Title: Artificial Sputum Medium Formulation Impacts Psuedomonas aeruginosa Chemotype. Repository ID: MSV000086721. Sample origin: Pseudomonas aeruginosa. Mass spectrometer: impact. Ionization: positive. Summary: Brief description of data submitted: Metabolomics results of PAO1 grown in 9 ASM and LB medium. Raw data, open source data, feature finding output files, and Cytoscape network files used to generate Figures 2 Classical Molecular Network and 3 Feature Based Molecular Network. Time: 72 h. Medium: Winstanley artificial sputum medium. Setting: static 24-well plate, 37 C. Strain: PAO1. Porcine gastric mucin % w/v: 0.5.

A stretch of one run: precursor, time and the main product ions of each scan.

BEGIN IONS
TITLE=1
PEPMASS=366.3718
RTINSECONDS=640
81.072 21
95.087 22
121.100 18
131.972 26
142.125 18
153.137 34
159.121 23
170.153 22
285.900 100
303.141 19
313.908 21
331.911 38
341.911 82
354.928 19
END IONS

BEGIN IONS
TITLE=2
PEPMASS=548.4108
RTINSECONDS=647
97.103 1
132.045 2
159.067 1
162.057 2
202.089 2
260.166 2
268.167 2
286.181 100
287.183 23
288.193 2
313.177 1
327.228 1
536.323 1
546.418 1
END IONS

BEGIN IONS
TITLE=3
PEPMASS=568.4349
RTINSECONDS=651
186.087 3
264.269 17
265.272 4
282.288 3
286.179 100
287.182 22
288.190 5
304.189 23
305.198 5
311.308 3
343.190 3
525.895 4
530.529 2
568.438 14
END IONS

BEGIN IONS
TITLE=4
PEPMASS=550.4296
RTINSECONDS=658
183.070 1
184.076 1
185.082 1
197.087 2
198.092 2
268.171 100
269.174 19
270.187 11
286.182 4
287.192 2
END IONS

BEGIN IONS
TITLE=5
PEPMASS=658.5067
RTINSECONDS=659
207.056 2
225.078 6
260.167 2
319.223 2
417.296 2
433.256 2
434.259 8
489.323 2
545.380 2
546.380 16
547.376 3
601.456 3
656.497 19
658.506 100
END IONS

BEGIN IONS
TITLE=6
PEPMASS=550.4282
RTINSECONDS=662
81.071 5
159.067 4
174.056 4
183.069 11
184.077 5
199.072 3
268.172 100
269.138 3
269.173 18
270.188 5
284.171 8
286.180 13
298.353 6
313.186 5
END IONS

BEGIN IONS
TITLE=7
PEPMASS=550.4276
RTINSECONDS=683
139.120 2
162.061 3
199.097 2
260.164 4
268.172 8
269.180 2
286.182 100
287.185 14
288.197 97
289.201 29
290.207 2
312.186 2
548.367 2
550.430 6
END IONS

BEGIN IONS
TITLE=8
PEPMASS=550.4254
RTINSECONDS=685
162.057 1
260.163 3
268.170 6
270.190 1
286.181 24
287.184 5
288.195 100
289.200 24
290.206 3
291.212 1
310.189 1
311.185 1
313.189 1
550.427 3
END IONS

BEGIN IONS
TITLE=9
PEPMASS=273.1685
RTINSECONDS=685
175.065 15
176.069 5
188.076 6
197.121 6
232.063 17
273.166 100
END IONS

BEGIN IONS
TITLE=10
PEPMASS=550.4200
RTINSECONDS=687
130.084 1
260.163 5
261.166 3
266.155 1
268.172 2
273.259 1
286.178 9
287.180 2
288.195 100
289.198 24
290.204 4
298.349 2
310.180 1
550.420 5
END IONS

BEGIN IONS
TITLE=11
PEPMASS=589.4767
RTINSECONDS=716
107.047 4
195.142 4
212.101 4
253.147 4
299.113 5
301.903 4
309.289 6
335.193 4
389.203 5
482.317 4
529.893 11
587.422 5
587.550 4
589.477 100
END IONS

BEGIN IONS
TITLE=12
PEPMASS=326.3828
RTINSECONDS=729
83.011 2
155.065 3
155.102 3
184.206 2
186.223 20
187.227 6
209.083 2
243.156 3
251.092 2
273.968 2
287.069 2
293.129 2
309.162 2
326.383 100
END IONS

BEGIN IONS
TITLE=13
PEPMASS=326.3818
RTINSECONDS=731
85.104 3
141.076 4
143.072 2
167.107 2
186.223 21
187.229 5
196.981 2
201.087 2
210.082 3
229.109 3
245.960 2
326.380 100
END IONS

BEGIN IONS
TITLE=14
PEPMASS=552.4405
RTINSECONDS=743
162.055 3
260.168 1
286.176 2
288.195 100
288.239 2
289.199 21
290.201 3
298.352 2
299.345 1
313.180 5
314.210 3
466.225 1
550.627 58
552.432 3
END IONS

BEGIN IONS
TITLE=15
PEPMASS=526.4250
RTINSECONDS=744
182.195 1
255.128 1
260.078 1
260.164 44
261.166 8
262.165 1
277.125 1
288.195 100
289.199 14
290.198 2
298.348 2
469.246 2
524.609 3
526.431 2
END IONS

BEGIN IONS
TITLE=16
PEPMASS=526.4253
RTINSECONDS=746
143.010 1
159.071 2
197.041 1
215.178 1
260.164 82
261.169 17
262.171 2
270.183 1
288.195 100
289.200 20
290.202 5
465.277 1
524.611 2
526.421 6
END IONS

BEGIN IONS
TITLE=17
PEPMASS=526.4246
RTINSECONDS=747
138.102 1
153.052 1
214.125 2
221.115 1
236.131 1
260.114 1
260.165 100
261.169 15
274.181 1
288.196 42
289.198 9
290.198 1
385.219 1
526.424 5
END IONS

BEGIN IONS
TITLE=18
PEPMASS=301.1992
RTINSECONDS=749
82.038 6
163.074 6
188.072 5
198.123 5
212.040 5
215.122 5
240.230 6
241.236 4
243.292 5
299.339 4
301.200 100
END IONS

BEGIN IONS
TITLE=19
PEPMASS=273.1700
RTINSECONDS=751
107.970 4
135.084 5
144.994 12
159.072 4
202.089 4
215.128 9
232.063 36
233.064 7
271.157 5
273.169 100
END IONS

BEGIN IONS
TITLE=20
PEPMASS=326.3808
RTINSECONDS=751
109.104 2
145.107 2
157.084 3
186.222 32
187.228 5
197.078 2
229.105 2
245.959 1
253.146 1
255.254 2
268.068 2
271.154 1
287.099 3
326.381 100
END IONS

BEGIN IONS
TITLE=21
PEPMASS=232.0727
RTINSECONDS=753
128.113 6
143.080 4
145.001 32
149.078 13
173.090 4
175.069 6
216.151 4
232.072 100
END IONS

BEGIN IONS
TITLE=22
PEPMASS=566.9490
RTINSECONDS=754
258.915 32
282.293 14
286.908 12
300.923 44
313.937 14
343.945 12
355.942 26
525.918 18
528.924 14
529.917 100
530.917 42
547.925 12
548.930 12
564.636 14
END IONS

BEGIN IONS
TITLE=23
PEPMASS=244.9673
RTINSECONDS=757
80.952 100
82.948 10
86.100 6
104.998 48
107.068 13
118.033 5
124.095 6
127.081 6
158.101 6
163.006 11
163.041 11
164.948 8
205.054 5
243.175 6
END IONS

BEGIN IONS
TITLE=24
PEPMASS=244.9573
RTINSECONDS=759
80.949 100
82.944 17
86.098 6
104.993 76
162.052 8
164.998 6
184.174 10
184.894 8
END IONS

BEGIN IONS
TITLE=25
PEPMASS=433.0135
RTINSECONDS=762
104.994 100
105.999 1
186.999 93
188.002 3
269.004 18
270.009 2
END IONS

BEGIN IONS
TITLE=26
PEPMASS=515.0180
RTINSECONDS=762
104.994 53
105.998 1
186.999 100
188.002 4
210.055 1
269.004 42
270.008 3
END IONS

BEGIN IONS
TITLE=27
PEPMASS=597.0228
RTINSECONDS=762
104.994 42
186.999 100
188.003 5
269.004 90
270.007 8
271.010 1
351.007 3
433.012 2
END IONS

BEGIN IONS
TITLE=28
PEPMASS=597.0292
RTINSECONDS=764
104.995 33
176.070 1
187.001 100
188.005 3
210.057 1
269.007 79
270.012 5
351.014 2
433.017 2
519.284 2
END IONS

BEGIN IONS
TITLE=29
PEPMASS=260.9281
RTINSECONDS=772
96.924 58
121.092 28
146.064 30
175.064 100
176.067 43
177.069 24
188.068 46
214.120 28
END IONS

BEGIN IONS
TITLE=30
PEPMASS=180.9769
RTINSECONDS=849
92.965 6
98.898 11
98.976 100
100.958 6
100.981 11
112.934 6
113.966 5
116.986 14
123.997 8
126.969 6
149.949 8
155.082 5
158.968 7
175.912 6
END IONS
